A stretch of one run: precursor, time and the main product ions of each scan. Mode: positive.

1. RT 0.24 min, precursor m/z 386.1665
74.0614	3
86.0622	4
97.0304	10
103.0410	2
118.0866	4
127.0384	8
128.0706	5
140.0686	9
145.0498	6
158.0839	9
170.0777	5
188.0920	53
189.0959	6
203.0523	4
205.0699	44
206.1033	100
207.1056	8
208.1046	3
224.1165	3
248.1127	4
350.1494	2
368.1532	16
369.1673	2
386.1616	3

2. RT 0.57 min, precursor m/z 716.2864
166.0866	6
178.0865	4
244.0982	5
264.1234	5
292.1185	18
293.1209	2
310.1290	100
311.1335	15
312.1351	2
426.1762	5
454.1717	3
472.1819	72
473.1856	18
474.1883	4
490.1915	12
491.1973	3

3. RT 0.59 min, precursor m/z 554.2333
120.0806	4
132.0811	3
166.0867	8
178.0865	9
246.1123	2
264.1234	16
265.1267	2
282.1324	3
292.1181	30
293.1213	5
310.1288	100
311.1330	19
312.1338	2
328.1402	18
329.1410	4

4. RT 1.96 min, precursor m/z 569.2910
86.1001	7
127.0376	7
164.1078	24
196.1345	30
210.1128	9
212.1281	6
230.1422	15
245.1883	7
258.1349	6
277.1904	5
323.1969	100
324.2028	17
353.2077	19
371.2192	27
372.2208	7
389.2308	19
392.1921	12
533.2719	8
551.2847	7

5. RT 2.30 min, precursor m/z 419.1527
131.0809	4
142.1214	7
149.0122	7
150.0577	19
152.1048	5
159.0784	6
187.1455	5
207.0806	10
215.1384	7
275.1130	13
357.1523	28
359.1289	15
419.1541	100

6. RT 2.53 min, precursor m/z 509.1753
211.0860	8
221.0730	4
239.0796	6
241.0568	3
283.1068	8
293.0958	14
301.1182	14
302.1237	5
311.1035	33
312.1042	6
329.1145	82
330.1175	15
347.1243	100
348.1273	22
349.1280	4
509.1773	9

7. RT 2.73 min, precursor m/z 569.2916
132.1002	3
164.1074	17
168.1027	3
178.1221	5
196.1347	19
210.1143	12
212.1264	11
230.1380	22
245.1876	15
246.1924	4
258.1357	3
276.1504	3
305.1891	3
323.1974	100
324.2005	16
325.2057	5
335.1994	5
353.2113	22
354.2098	6
371.2169	26
372.2206	6
389.2278	18
390.2305	3
392.1905	11
533.2710	8
534.2739	4
551.2822	5
551.3218	3

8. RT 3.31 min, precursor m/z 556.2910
70.0669	7
72.0836	3
86.0970	8
110.0729	9
156.0780	50
157.0972	10
173.1290	100
174.1314	8
185.0901	4
201.1237	62
202.1260	4
216.0997	3
224.1017	6
228.0947	4
242.1145	10
255.1452	6
285.1543	7
312.1660	6
313.1545	9
382.1718	5
400.1856	6
406.6996	33
407.1991	19
413.2126	10
456.2368	4
465.2072	3
500.2471	6
540.2399	5

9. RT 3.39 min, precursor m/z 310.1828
70.0671	13
72.0805	2
103.0552	2
112.0874	8
115.0878	4
120.0812	27
121.0852	2
130.0509	2
138.0651	4
143.0816	3
157.1066	4
169.1343	3
185.1046	16
200.1072	2
201.1390	2
211.1544	5
217.1242	6
228.1027	13
228.1833	4
245.1284	18
246.1266	3
270.1255	6
287.1511	100
288.1540	16
304.1779	31
305.1802	6

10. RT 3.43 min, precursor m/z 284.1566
88.0774	11
114.1057	10
118.0437	7
129.1125	11
130.0989	17
131.0485	7
132.0383	11
147.1242	83
148.1254	8
171.0438	21
173.1057	25
178.0775	9
179.0827	13
191.0889	11
207.0821	37
208.0981	7
219.0815	35
220.0835	8
235.0754	50
236.0781	13
237.0908	24
247.0767	33
248.0799	7
249.0541	6
263.0708	100
264.0736	21
265.0885	91
266.0914	9

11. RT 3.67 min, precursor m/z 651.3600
84.0822	5
110.0707	8
127.0381	6
129.1035	13
145.0489	6
155.1182	5
183.1509	6
200.1788	6
207.0637	7
213.1242	7
245.1118	6
247.1113	100
248.1168	18
249.1099	10
299.2482	5
318.1451	7
327.2466	6
337.1515	5
373.1761	5
396.1499	4
426.1967	5
541.3564	5
594.3948	9
595.3987	4
612.4053	12
649.2411	5
649.3399	5
649.8307	4

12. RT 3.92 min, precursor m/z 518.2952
120.0806	4
129.1016	8
183.1498	2
187.1092	6
210.0994	3
215.1102	3
219.1094	3
233.0709	9
251.0817	20
261.0658	17
263.0837	4
265.0995	3
279.0771	100
280.0803	15
281.0897	10
283.0695	3
291.0762	8
299.1046	4
309.0872	58
310.0911	10
327.0977	39
328.1027	4
330.1329	3
354.1521	3
373.1665	2
417.1521	3
441.1319	4
489.1509	20

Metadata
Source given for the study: food metagenome
MS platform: maXis
Preparation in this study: Standard global foodomics ethanol extraction; C18 reversed-phase UHPLC; Bruker maXis Impact QTOF, positive polarity LC-MS/MS.
Method: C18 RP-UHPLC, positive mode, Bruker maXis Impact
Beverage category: grain/grass
Material: Swafford mystery beer 2
Extract: ethanol extraction
Dataset: GFOP beverage
